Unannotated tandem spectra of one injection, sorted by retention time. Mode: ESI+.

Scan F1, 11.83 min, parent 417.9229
m_z = { 89.0592, 124.0799, 133.0836, 177.1095, 178.1155, 199.1244, 221.1374, 243.1525, 265.1639, 265.8278, 309.1891, 367.1800, 417.9220 };
i = { 3, 1, 1, 3, 1, 2, 2, 9, 5, 1, 1, 1, 100 };

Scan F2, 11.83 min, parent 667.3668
m_z = { 89.0583, 210.1175, 219.1221, 341.8467, 416.2153, 548.8253, 616.5391, 623.3552, 637.3595, 638.3798, 645.3525, 659.3780, 659.8687, 665.3770, 667.3660 };
i = { 1, 1, 1, 1, 1, 1, 1, 1, 1, 1, 1, 1, 1, 2, 100 };

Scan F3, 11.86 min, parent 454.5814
m_z = { 67.0136, 69.0309, 73.0638, 89.0261, 89.0600, 103.0737, 111.0405, 131.0295, 132.0525, 133.0833, 151.0345, 153.9623, 154.0712, 165.0404, 175.0553, 195.0578, 217.0373, 219.0784, 263.1077, 265.1622, 328.1689, 351.1509, 375.2043, 380.2058, 438.2425, 439.2283 };
i = { 14, 10, 20, 11, 100, 11, 47, 7, 18, 24, 12, 8, 8, 11, 40, 32, 8, 24, 8, 7, 11, 6, 6, 18, 5, 17 };

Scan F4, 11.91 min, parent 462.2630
m_z = { 89.0610, 134.0889, 144.0775, 146.0904, 177.1113, 188.1012, 232.1274, 254.1380, 279.8209, 353.1937, 368.2081, 447.2378, 455.9450, 462.2618 };
i = { 3, 2, 2, 1, 2, 1, 3, 2, 2, 1, 1, 1, 1, 100 };

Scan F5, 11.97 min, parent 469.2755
m_z = { 89.0600, 133.0827, 165.0841, 166.0889, 177.1139, 188.0994, 221.1407, 257.8178, 265.1598, 298.1630, 331.1947, 396.1216, 462.9421, 469.2748 };
i = { 1, 1, 1, 1, 1, 1, 2, 1, 1, 1, 1, 1, 1, 100 };

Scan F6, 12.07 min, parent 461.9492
m_z = { 73.0632, 89.0604, 133.0864, 134.0873, 155.0965, 177.1133, 199.1250, 220.1318, 221.1360, 243.1517, 265.1641, 279.8376, 287.1761, 287.6828, 294.8405, 309.1961, 353.2182, 397.2401, 412.2558, 461.9480 };
i = { 1, 3, 2, 1, 1, 3, 4, 1, 3, 5, 5, 1, 3, 1, 1, 1, 1, 1, 1, 100 };

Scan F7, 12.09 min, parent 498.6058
m_z = { 89.0580, 111.0380, 195.0613, 221.1336, 287.1796, 304.6700, 410.7516, 442.2428, 478.0287, 491.2846, 491.8840, 491.9414, 492.2519, 492.2787, 498.6074 };
i = { 2, 1, 1, 1, 1, 1, 1, 1, 1, 1, 1, 1, 1, 2, 100 };

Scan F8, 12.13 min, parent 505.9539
m_z = { 89.0592, 133.0848, 176.0962, 177.1100, 210.1160, 309.1605, 397.2473, 491.2736, 499.9589, 505.9545 };
i = { 1, 1, 1, 1, 1, 1, 1, 1, 1, 100 };

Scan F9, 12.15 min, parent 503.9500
m_z = { 67.0148, 73.0629, 89.0592, 102.0421, 102.0681, 108.0321, 117.0894, 124.0814, 130.0459, 131.0602, 133.0853, 146.0655, 152.0572, 166.0884, 168.1095, 174.0721, 175.0865, 177.1117, 190.0961, 196.0848, 197.0867, 218.1047, 342.7114, 350.1726, 453.1973, 491.7648 };
i = { 4, 7, 100, 3, 9, 4, 3, 9, 4, 70, 55, 6, 8, 6, 5, 10, 5, 7, 3, 18, 6, 4, 3, 4, 3, 6 };

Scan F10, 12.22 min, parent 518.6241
m_z = { 133.0869, 254.1467, 402.1931, 438.2298, 474.2698, 504.2971, 518.6251 };
i = { 1, 1, 1, 1, 1, 1, 100 };

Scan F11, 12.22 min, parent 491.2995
m_z = { 89.0584, 133.0848, 175.0933, 177.1125, 199.1283, 221.1391, 243.1520, 265.1636, 278.1735, 309.1907, 331.2011, 419.2585, 461.9478, 491.2994 };
i = { 1, 1, 1, 1, 1, 2, 3, 4, 1, 1, 1, 1, 1, 100 };

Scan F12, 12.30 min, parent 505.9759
m_z = { 87.0456, 89.0583, 133.0852, 177.1099, 199.1257, 221.1367, 243.1520, 265.1650, 287.1803, 287.6818, 309.1916, 331.2033, 353.2155, 397.2413, 419.2535, 419.7498, 441.2703, 503.3070, 505.9753 };
i = { 1, 1, 1, 2, 1, 2, 2, 2, 1, 1, 1, 1, 1, 1, 1, 1, 1, 1, 100 };

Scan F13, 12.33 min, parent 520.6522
m_z = { 89.0594, 133.0843, 177.1131, 199.1242, 221.1368, 243.1509, 265.1644, 287.1755, 309.1904, 397.2465, 419.2555, 520.6509 };
i = { 1, 3, 1, 1, 3, 2, 3, 1, 1, 1, 1, 100 };

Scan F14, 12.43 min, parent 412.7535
m_z = { 89.0582, 102.0645, 133.0861, 168.1038, 177.1122, 190.1224, 199.1229, 221.1415, 243.1529, 265.1637, 279.8374, 287.1768, 294.8489, 309.1883, 323.8665, 324.8675, 338.8760, 353.2154, 361.1350, 371.2229, 392.8302, 412.7538 };
i = { 4, 4, 12, 2, 6, 1, 3, 6, 7, 4, 3, 4, 4, 7, 3, 2, 1, 3, 1, 2, 2, 100 };

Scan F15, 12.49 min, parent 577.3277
m_z = { 89.0572, 133.0854, 219.1088, 248.8010, 262.1320, 483.9424, 555.9515, 556.5950, 557.3332, 557.6601, 557.9944, 577.3260 };
i = { 1, 2, 2, 1, 1, 1, 2, 1, 4, 2, 1, 100 };

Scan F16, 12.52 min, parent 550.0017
m_z = { 80.0575, 87.0419, 89.0598, 117.0894, 133.0856, 155.0980, 168.1072, 177.1127, 199.1234, 212.1282, 219.1199, 221.1384, 243.1508, 265.1604, 287.1808, 331.1977, 375.2311, 397.2411, 397.7421, 419.2542, 441.2747, 463.7906, 485.2943, 508.3159, 514.9803, 535.3253, 549.9988 };
i = { 1, 1, 2, 1, 1, 2, 1, 1, 2, 1, 1, 2, 1, 3, 1, 1, 1, 1, 1, 1, 1, 1, 1, 1, 1, 1, 100 };

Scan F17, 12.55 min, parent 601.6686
m_z = { 67.0164, 80.0531, 83.0486, 87.0417, 89.0596, 90.0594, 102.0734, 111.0423, 112.0410, 133.0550, 133.0843, 144.0799, 155.0693, 155.1011, 175.0574, 177.0784, 177.1109, 195.0568, 198.0682, 199.0440, 199.0900, 219.0759, 287.1490, 507.2686, 572.2946, 572.3208, 587.3121, 601.6681 };
i = { 4, 2, 1, 1, 5, 1, 1, 5, 1, 4, 3, 1, 2, 1, 2, 1, 2, 1, 1, 1, 1, 1, 1, 1, 1, 1, 2, 100 };

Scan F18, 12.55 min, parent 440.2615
m_z = { 89.0571, 124.0795, 133.0869, 214.1234, 221.1107, 221.1364, 243.1490, 243.8034, 265.1644, 270.9073, 280.1799, 287.6836, 301.8396, 309.1893, 325.2017, 331.1620, 380.7390, 390.2301, 393.2097, 404.8962, 408.2275, 434.9276, 435.0188, 435.0481, 435.2681, 435.5179, 436.1618, 440.2614 };
i = { 2, 1, 2, 2, 1, 8, 4, 1, 3, 2, 1, 2, 1, 1, 1, 1, 2, 2, 1, 2, 1, 1, 4, 2, 8, 3, 1, 100 };

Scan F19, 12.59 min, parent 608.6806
m_z = { 89.0599, 91.0680, 177.1086, 280.1496, 508.5218, 513.6558, 600.6650, 608.6810 };
i = { 1, 1, 1, 1, 1, 1, 1, 100 };

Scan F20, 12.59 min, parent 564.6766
m_z = { 73.0620, 89.0598, 102.0702, 133.0821, 155.0992, 177.1067, 188.1022, 190.1180, 221.1374, 243.1498, 265.1645, 397.2439, 419.2502, 441.2711, 441.7706, 485.7863, 543.9943, 547.3263, 553.1284, 564.6761 };
i = { 1, 3, 2, 1, 1, 1, 1, 2, 2, 2, 5, 1, 1, 1, 1, 1, 1, 1, 1, 100 };

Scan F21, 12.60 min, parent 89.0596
m_z = { 56.9480, 60.9853, 74.4745 };
i = { 19, 100, 8 };

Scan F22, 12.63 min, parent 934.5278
m_z = { 683.8400, 684.1402, 933.0159, 934.5289 };
i = { 1, 1, 1, 100 };

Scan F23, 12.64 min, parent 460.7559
m_z = { 177.1101, 199.1255, 221.1082, 221.1360, 243.1506, 277.8063, 287.6834, 390.4628, 397.2471, 429.1729, 438.9842, 441.2715, 445.7693, 446.0192, 446.2733, 446.5345, 455.2403, 455.7669, 455.9996, 456.5167, 456.7007, 456.7804, 457.0287, 457.2815, 459.2225, 460.7563 };
i = { 2, 2, 3, 1, 8, 1, 2, 2, 2, 1, 3, 1, 3, 1, 3, 3, 2, 4, 3, 4, 2, 33, 22, 5, 2, 100 };

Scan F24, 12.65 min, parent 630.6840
m_z = { 131.8432, 175.0490, 243.1487, 301.8196, 419.7701, 455.2564, 539.5903, 616.3323, 624.9733, 626.5952, 630.6846 };
i = { 1, 1, 1, 1, 1, 1, 1, 1, 1, 1, 100 };

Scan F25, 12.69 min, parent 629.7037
m_z = { 73.0638, 89.0583, 133.0867, 177.1116, 179.1294, 188.1028, 210.1122, 221.1380, 235.7936, 276.1519, 287.1666, 298.1653, 342.1921, 488.5387, 507.2976, 507.7806, 532.4777, 551.3339, 571.8488, 606.2976, 609.0399, 609.8027, 614.3607, 623.3531, 623.6877, 624.0126, 624.3553, 629.7089 };
i = { 2, 4, 5, 5, 2, 2, 1, 5, 2, 2, 1, 4, 2, 2, 2, 2, 1, 2, 2, 1, 1, 1, 2, 2, 1, 2, 4, 100 };

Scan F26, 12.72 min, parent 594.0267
m_z = { 89.0589, 133.0847, 177.1108, 221.1369, 243.1493, 265.1652, 309.1900, 331.6998, 375.2314, 375.7265, 397.2322, 419.2539, 419.7532, 441.2671, 441.7761, 463.2704, 463.7834, 485.2920, 503.3051, 507.7992, 550.0126, 551.3342, 564.6722, 594.0266 };
i = { 2, 4, 1, 2, 1, 2, 1, 2, 1, 1, 1, 2, 1, 1, 1, 1, 1, 1, 1, 1, 1, 1, 1, 100 };

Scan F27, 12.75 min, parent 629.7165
m_z = { 58.0423, 73.0617, 89.0597, 102.0683, 124.0814, 133.0853, 155.1029, 161.1149, 166.0894, 177.1120, 188.1039, 221.1358, 264.1541, 265.1642, 337.2209, 339.1788, 441.7690, 463.2682, 529.3229, 610.0203, 616.0529, 623.3754, 623.6961, 624.0297, 626.2268, 629.7169 };
i = { 2, 2, 4, 3, 2, 9, 3, 2, 2, 5, 2, 4, 2, 4, 2, 2, 1, 2, 2, 2, 3, 1, 1, 4, 3, 100 };

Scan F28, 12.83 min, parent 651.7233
m_z = { 89.0593, 90.0629, 133.0852, 155.0961, 175.0869, 177.1141, 221.1435, 243.1503, 265.1631, 292.8445, 309.1910, 380.8877, 503.3006, 512.9854, 529.3173, 573.3445, 573.8508, 622.0150, 623.1629, 625.7943, 637.5338, 639.7930, 646.0232, 646.9897, 647.8961, 649.3366, 649.5922, 651.7236 };
i = { 6, 2, 4, 2, 2, 4, 3, 4, 3, 1, 2, 2, 3, 3, 2, 2, 1, 2, 3, 2, 3, 2, 2, 3, 2, 3, 3, 100 };

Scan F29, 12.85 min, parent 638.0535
m_z = { 89.0565, 133.0850, 155.0993, 177.1068, 190.1147, 199.1268, 221.1383, 243.1524, 310.1790, 353.2174, 398.2443, 399.2498, 441.2676, 463.2800, 470.9534, 507.3095, 551.3351, 623.7073, 626.8868, 632.0440, 638.0533 };
i = { 1, 2, 1, 1, 1, 2, 2, 1, 1, 1, 1, 1, 2, 1, 1, 1, 1, 1, 1, 1, 100 };

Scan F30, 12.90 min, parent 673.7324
m_z = { 73.0660, 119.0490, 131.0691, 133.0844, 177.1109, 212.1313, 221.1365, 245.1389, 276.1498, 320.1810, 324.1740, 375.2209, 386.2116, 482.2774, 551.3297, 581.8139, 613.4109, 623.3746, 657.5964, 658.3534, 663.5893, 665.7695, 667.3812, 668.9639, 669.0890, 673.7324 };
i = { 1, 1, 2, 6, 7, 2, 3, 3, 1, 1, 3, 2, 2, 1, 2, 2, 1, 2, 2, 1, 2, 2, 3, 6, 1, 100 };

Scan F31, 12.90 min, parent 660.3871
m_z = { 87.0447, 89.0612, 133.0874, 156.0970, 177.1122, 178.1156, 189.1068, 221.1380, 243.1353, 265.1656, 281.1599, 289.1570, 301.8388, 331.1731, 345.8668, 375.2345, 397.2357, 423.3488, 581.6111, 596.0249, 634.7308, 641.2236, 645.3830, 654.8520, 660.3889 };
i = { 1, 1, 1, 1, 2, 1, 1, 2, 2, 2, 1, 1, 1, 1, 1, 1, 1, 1, 1, 1, 2, 1, 1, 2, 100 };

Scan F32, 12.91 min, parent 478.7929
m_z = { 80.0529, 89.0593, 133.0831, 161.1153, 177.1100, 221.1367, 243.1505, 265.1659, 274.2604, 279.8343, 294.8357, 298.7758, 309.1870, 311.2002, 331.1875, 353.2207, 360.8783, 397.9148, 465.0111, 469.9861, 478.7927 };
i = { 1, 3, 2, 1, 2, 7, 2, 6, 2, 4, 1, 1, 1, 1, 5, 4, 2, 2, 2, 4, 100 };

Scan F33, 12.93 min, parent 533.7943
m_z = { 67.0136, 73.0635, 83.0490, 87.0455, 89.0595, 102.0672, 111.0421, 117.0905, 131.0609, 133.0848, 144.0780, 166.0829, 177.1109, 178.1139, 195.0560, 199.0920, 210.1173, 232.1280, 287.1414, 361.1811, 437.2341, 489.7587, 501.0185, 521.2681, 522.7806, 523.2873, 525.2891, 533.7948 };
i = { 8, 3, 3, 4, 22, 7, 2, 3, 3, 14, 3, 2, 4, 2, 3, 4, 3, 4, 3, 2, 2, 3, 2, 3, 4, 3, 4, 100 };

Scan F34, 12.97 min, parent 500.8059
m_z = { 58.0393, 89.0595, 117.0895, 133.0839, 177.1108, 199.1256, 221.1381, 265.1643, 279.8380, 309.1885, 324.1951, 353.2153, 375.2278, 397.2422, 408.4828, 409.2958, 411.9103, 412.2508, 441.2639, 442.2713, 452.2723, 470.9558, 472.2936, 485.2969, 500.8077 };
i = { 3, 2, 1, 3, 4, 2, 3, 6, 4, 4, 3, 3, 3, 2, 3, 2, 1, 2, 3, 2, 2, 2, 1, 4, 100 };

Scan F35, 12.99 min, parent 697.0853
m_z = { 89.0586, 133.0869, 177.1175, 178.1129, 199.1283, 246.1480, 265.1668, 267.1515, 310.1870, 324.1950, 353.7166, 367.8746, 399.2498, 463.7864, 485.2929, 550.3127, 596.3610, 617.3635, 618.0441, 632.3739, 662.3945, 679.9752, 685.3568, 694.5934, 697.0829 };
i = { 3, 3, 1, 1, 2, 1, 2, 1, 1, 1, 1, 2, 1, 1, 1, 1, 1, 2, 2, 1, 1, 2, 2, 1, 100 };

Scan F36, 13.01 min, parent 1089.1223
m_z = { 877.5198, 1084.0682, 1089.1216 };
i = { 1, 1, 100 };

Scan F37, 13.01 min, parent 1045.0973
m_z = { 778.9516, 811.1895, 1038.0966, 1045.0972 };
i = { 1, 1, 1, 100 };

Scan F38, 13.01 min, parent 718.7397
m_z = { 89.0595, 133.0866, 235.7905, 386.2276, 452.4929, 477.9398, 678.2034, 695.2822, 712.4072, 712.5390, 717.0932, 718.7390 };
i = { 1, 1, 1, 1, 1, 1, 1, 1, 1, 1, 3, 100 };

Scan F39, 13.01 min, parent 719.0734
m_z = { 133.0861, 169.1452, 439.2688, 656.5797, 668.4196, 683.7333, 697.3924, 711.4250, 715.6620, 719.0738 };
i = { 1, 1, 1, 1, 1, 1, 1, 1, 2, 100 };

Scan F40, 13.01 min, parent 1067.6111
m_z = { 397.9455, 902.6862, 1067.6146 };
i = { 1, 1, 100 };

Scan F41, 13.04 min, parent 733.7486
m_z = { 177.1095, 612.4517, 692.6058, 719.0676, 731.0568, 733.7494 };
i = { 1, 1, 1, 1, 2, 100 };

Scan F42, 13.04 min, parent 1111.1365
m_z = { 1036.6725, 1104.1346, 1108.9158, 1111.1360 };
i = { 1, 1, 1, 100 };

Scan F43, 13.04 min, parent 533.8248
m_z = { 89.0596, 133.0859, 161.1168, 177.1114, 199.1216, 234.1459, 235.8114, 243.1504, 265.1630, 279.8131, 279.8426, 309.1903, 324.2013, 327.1964, 353.2120, 382.9050, 397.2013, 397.2346, 441.2674, 471.2890, 499.9831, 510.2739, 522.7247, 522.8087, 524.4288, 529.3159, 533.8253 };
i = { 2, 1, 1, 4, 3, 1, 2, 6, 4, 2, 2, 6, 2, 1, 2, 2, 2, 2, 1, 1, 2, 1, 2, 2, 2, 1, 100 };

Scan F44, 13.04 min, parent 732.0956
m_z = { 133.0825, 485.2773, 529.7989, 573.3140, 604.8259, 621.3447, 655.9419, 697.8746, 700.1723, 709.3553, 712.7545, 721.6919, 726.0804, 726.2733, 726.3548, 726.7368, 729.8693, 732.0964 };
i = { 1, 1, 1, 1, 1, 1, 1, 1, 1, 1, 1, 1, 1, 2, 1, 1, 1, 100 };

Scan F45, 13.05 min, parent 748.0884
m_z = { 652.5288, 712.3984, 740.3232, 742.6976, 743.0633, 743.3130, 743.7664, 744.8315, 745.6817, 748.0874 };
i = { 1, 1, 1, 1, 1, 1, 1, 1, 1, 100 };

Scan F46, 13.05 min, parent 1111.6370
m_z = { 1106.7166, 1111.6379 };
i = { 1, 100 };

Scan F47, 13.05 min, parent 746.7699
m_z = { 73.0642, 89.0601, 177.1117, 221.1116, 232.1263, 250.8058, 303.1637, 320.6854, 339.1630, 617.6790, 617.7592, 673.5073, 696.4287, 698.4763, 712.7880, 720.5008, 722.5876, 726.0930, 735.5911, 740.7468, 741.0990, 741.4387, 744.5953, 744.6263, 746.7701 };
i = { 1, 2, 1, 1, 1, 1, 2, 1, 1, 1, 2, 1, 2, 1, 2, 1, 1, 1, 1, 1, 2, 1, 2, 2, 100 };

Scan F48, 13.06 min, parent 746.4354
m_z = { 89.0563, 133.0820, 265.1429, 441.2271, 579.7673, 579.8657, 683.1630, 684.8193, 716.2449, 720.9376, 726.4107, 731.7242, 732.0516, 735.4095, 737.9496, 738.3284, 739.6717, 741.0898, 741.4203, 743.3871, 744.0579, 744.1853, 744.8935, 746.4346 };
i = { 1, 1, 1, 1, 2, 1, 1, 2, 2, 1, 1, 1, 1, 1, 1, 2, 2, 2, 1, 1, 4, 1, 2, 100 };

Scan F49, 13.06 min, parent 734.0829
m_z = { 222.1403, 485.2941, 620.2930, 624.6890, 625.0350, 650.8427, 652.1395, 656.8129, 681.6134, 716.2100, 723.3345, 726.4819, 731.2645, 734.0824 };
i = { 1, 1, 2, 1, 1, 1, 2, 2, 1, 2, 2, 2, 3, 100 };

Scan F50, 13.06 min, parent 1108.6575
m_z = { 144.0784, 166.0906, 412.2820, 417.2021, 1096.5109, 1105.1432, 1108.6571 };
i = { 2, 2, 1, 1, 2, 2, 100 };

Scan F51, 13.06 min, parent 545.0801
m_z = { 73.0646, 80.0536, 89.0576, 124.0776, 133.0851, 155.0973, 177.1124, 188.1011, 212.1345, 221.1357, 233.0723, 243.1557, 287.1797, 309.1872, 331.1988, 332.2089, 397.2438, 398.2434, 418.2481, 426.9116, 441.7733, 493.1709, 496.8085, 504.3004, 515.3204, 542.5310, 545.0806 };
i = { 2, 2, 1, 1, 1, 1, 2, 2, 2, 3, 1, 1, 1, 2, 1, 1, 3, 1, 1, 1, 1, 1, 1, 1, 1, 2, 100 };

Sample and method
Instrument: 6545 Q-TOF LC/MS
Run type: pooled QC
Project: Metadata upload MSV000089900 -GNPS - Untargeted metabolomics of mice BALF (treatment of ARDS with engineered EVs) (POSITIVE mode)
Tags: BALF, Mouse, ARDS, Extracellular vesicles
